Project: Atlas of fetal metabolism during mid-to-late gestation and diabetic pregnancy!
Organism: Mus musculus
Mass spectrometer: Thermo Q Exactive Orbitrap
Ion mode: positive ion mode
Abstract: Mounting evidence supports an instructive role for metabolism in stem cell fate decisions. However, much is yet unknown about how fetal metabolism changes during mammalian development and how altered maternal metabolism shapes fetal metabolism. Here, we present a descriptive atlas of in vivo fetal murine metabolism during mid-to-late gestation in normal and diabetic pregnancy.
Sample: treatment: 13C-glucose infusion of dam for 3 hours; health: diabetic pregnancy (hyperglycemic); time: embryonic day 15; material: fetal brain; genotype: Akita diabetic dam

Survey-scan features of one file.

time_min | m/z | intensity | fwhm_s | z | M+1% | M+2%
6.76 | 302.1429 | 1.5e5 | 18 | 1 | 11 | -
6.76 | 503.2059 | 1.3e5 | 15 | - | - | -
6.76 | 211.0875 | 1.2e5 | 25 | - | - | -
6.76 | 384.1480 | 1.1e5 | 28 | - | - | -
6.76 | 385.0865 | 9.6e4 | 15 | - | - | -
6.76 | 429.1693 | 9.4e4 | 15 | - | - | -
6.76 | 194.0651 | 8.7e4 | 21 | - | - | -
6.76 | 265.1018 | 7.6e4 | 18 | - | - | -
6.76 | 411.1590 | 7.4e4 | 15 | - | - | -
6.76 | 292.1012 | 6.6e4 | 18 | - | - | -
6.76 | 287.1338 | 6.4e4 | 19 | - | - | -
6.76 | 164.0287 | 6.2e4 | 15 | - | - | -
6.76 | 314.0830 | 6.1e4 | 19 | - | - | -
6.76 | 216.0857 | 5.9e4 | 28 | - | - | -
6.76 | 320.0725 | 5.5e4 | 22 | - | - | -
6.76 | 245.1118 | 4.9e4 | 37 | - | - | -
6.76 | 260.1705 | 4.7e4 | 21 | - | - | -
6.76 | 187.1068 | 4.6e4 | 18 | - | - | -
6.76 | 173.0914 | 4.3e4 | 37 | - | - | -
6.76 | 165.0751 | 4.2e4 | 25 | - | - | -
6.76 | 308.0893 | 4.1e4 | 34 | - | - | -
6.76 | 168.0681 | 3.6e4 | 28 | - | - | -
6.76 | 203.1130 | 3.1e4 | 21 | - | - | -
6.76 | 334.0879 | 3.1e4 | 16 | - | - | -
6.76 | 401.1745 | 2.8e4 | 22 | - | - | -
6.76 | 190.0490 | 2.3e4 | 25 | - | - | -
6.76 | 327.1018 | 2.2e4 | 15 | - | - | -
6.76 | 174.1117 | 1.6e4 | 22 | - | - | -
6.81 | 230.1205 | 1.9e5 | 43 | 1 | 10 | -
6.81 | 358.1953 | 1.7e5 | 21 | 1 | 18 | -
6.81 | 189.0862 | 1.5e5 | 25 | - | - | -
6.81 | 142.0469 | 1.3e5 | 12 | - | - | -
6.81 | 174.0755 | 8.8e4 | 18 | - | - | -
6.81 | 198.0421 | 8.2e4 | 18 | - | - | -
6.81 | 332.0934 | 7.8e4 | 15 | - | - | -
6.81 | 312.1149 | 6.6e4 | 15 | - | - | -
6.81 | 346.1226 | 6.2e4 | 18 | - | - | -
6.81 | 216.0470 | 6.1e4 | 15 | - | - | -
6.81 | 482.1624 | 4.9e4 | 12 | - | - | -
6.81 | 239.1225 | 4.5e4 | 12 | - | - | -
